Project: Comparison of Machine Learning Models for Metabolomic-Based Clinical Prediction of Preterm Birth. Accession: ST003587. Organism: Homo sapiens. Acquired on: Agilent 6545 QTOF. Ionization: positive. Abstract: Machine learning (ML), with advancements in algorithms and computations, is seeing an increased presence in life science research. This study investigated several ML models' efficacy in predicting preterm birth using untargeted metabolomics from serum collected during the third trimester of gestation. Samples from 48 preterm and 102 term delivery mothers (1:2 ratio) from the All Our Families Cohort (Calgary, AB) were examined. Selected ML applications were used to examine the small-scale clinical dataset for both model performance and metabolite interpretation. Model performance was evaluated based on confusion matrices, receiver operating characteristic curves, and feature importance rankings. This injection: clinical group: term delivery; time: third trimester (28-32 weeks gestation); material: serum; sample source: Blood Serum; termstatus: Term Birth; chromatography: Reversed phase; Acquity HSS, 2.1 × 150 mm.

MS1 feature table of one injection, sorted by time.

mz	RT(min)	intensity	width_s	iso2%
93.989	8.41	5.1e2	3	-
588.430	8.41	4.5e2	10	-
467.166	8.41	1.8e3	3	-
307.048	8.41	1.4e3	4	-
476.295	8.41	1.3e3	11	-
347.182	8.41	9.4e2	4	-
531.219	8.41	7.9e2	3	-
137.523	8.41	7.1e2	3	-
340.024	8.41	4.3e2	2	-
275.161	8.42	1.7e3	12	-
269.172	8.42	1.3e3	5	-
172.052	8.42	6.6e2	4	-
593.385	8.43	2.1e3	11	-
550.362	8.43	6.6e2	11	-
544.404	8.43	6.7e2	11	-
114.502	8.43	5.0e2	3	-
251.127	8.44	1.3e3	4	-
454.783	8.44	6.1e2	13	-
379.208	8.44	1.2e3	4	-
209.117	8.44	6.7e2	4	-
174.560	8.44	6.2e2	3	-
549.359	8.45	2.6e3	12	-
255.099	8.45	1.0e3	4	-
437.192	8.46	1.1e3	4	-
301.177	8.46	4.5e2	4	-
439.229	8.48	1.2e3	5	-
432.268	8.48	1.0e3	11	-
500.378	8.48	7.2e2	11	-
445.198	8.49	1.3e3	9	-
333.203	8.49	2.0e3	4	-
219.175	8.49	8.3e2	4	-
476.619	8.49	4.6e2	7	-
456.352	8.50	7.3e2	10	-
561.360	8.50	1.2e3	8	-
410.256	8.50	7.3e2	10	-
337.161	8.51	5.1e2	4	-
387.234	8.51	4.5e2	3	-
395.202	8.52	4.8e2	6	-
295.152	8.52	4.2e2	5	-
363.177	8.53	2.8e3	4	-
489.302	8.53	1.1e3	8	-
659.407	8.53	5.2e2	10	-
231.136	8.54	1.9e3	4	-
339.177	8.54	1.2e3	10	-
335.218	8.54	7.8e2	8	-
183.175	8.54	4.5e2	5	-
122.096	8.54	1.1e3	5	-
462.311	8.54	9.2e2	10	-
431.260	8.54	5.3e2	3	-
277.141	8.54	5.3e2	5	-
121.089	8.55	9.6e2	4	-
306.207	8.55	8.4e2	4	-
305.171	8.55	4.9e2	10	-
305.208	8.56	2.5e3	8	-
265.572	8.56	8.2e2	9	-
491.299	8.56	7.0e2	17	-
269.208	8.57	1.1e3	4	-
475.287	8.57	5.0e2	4	-
637.895	8.57	5.3e2	11	-
563.339	8.57	4.2e2	8	-
615.381	8.58	9.3e2	11	-
321.166	8.58	7.6e2	5	-
186.185	8.59	8.9e2	3	-
451.164	8.59	2.4e3	8	-
495.127	8.59	7.2e2	8	-
249.146	8.59	6.7e2	4	-
473.145	8.60	2.8e3	8	-
412.325	8.60	6.7e2	8	-
415.210	8.60	5.3e2	4	-
615.882	8.61	5.2e2	12	-
452.167	8.61	4.8e2	7	-
347.182	8.61	6.3e2	4	-
489.110	8.62	5.6e2	9	-
353.193	8.62	4.7e2	6	-
186.956	8.63	1.2e3	116	-
195.583	8.63	4.3e2	4	-
444.796	8.64	5.0e2	13	-
590.890	8.64	4.7e2	9	-
329.005	8.65	8.4e2	6	-
350.986	8.65	1.9e3	5	-
252.123	8.65	4.2e2	4	-
348.989	8.66	2.2e3	6	-
261.145	8.66	1.1e3	4	-
571.355	8.66	1.1e3	11	-
327.008	8.66	7.4e2	6	-
593.869	8.66	6.4e2	11	-
352.983	8.66	6.3e2	5	-
289.177	8.66	6.0e2	5	-
307.223	8.66	4.6e2	14	-
417.224	8.66	8.6e2	4	-
98.984	8.66	7.1e2	9	-
447.776	8.66	4.8e2	15	-
373.255	8.67	1.0e3	6	-
142.976	8.67	7.9e2	27	-
571.857	8.67	7.8e2	11	-
255.195	8.67	5.7e2	8	-
519.313	8.67	4.6e2	11	-
339.212	8.67	4.4e2	3	-
447.273	8.68	1.1e3	15	-
469.287	8.68	6.9e2	14	-
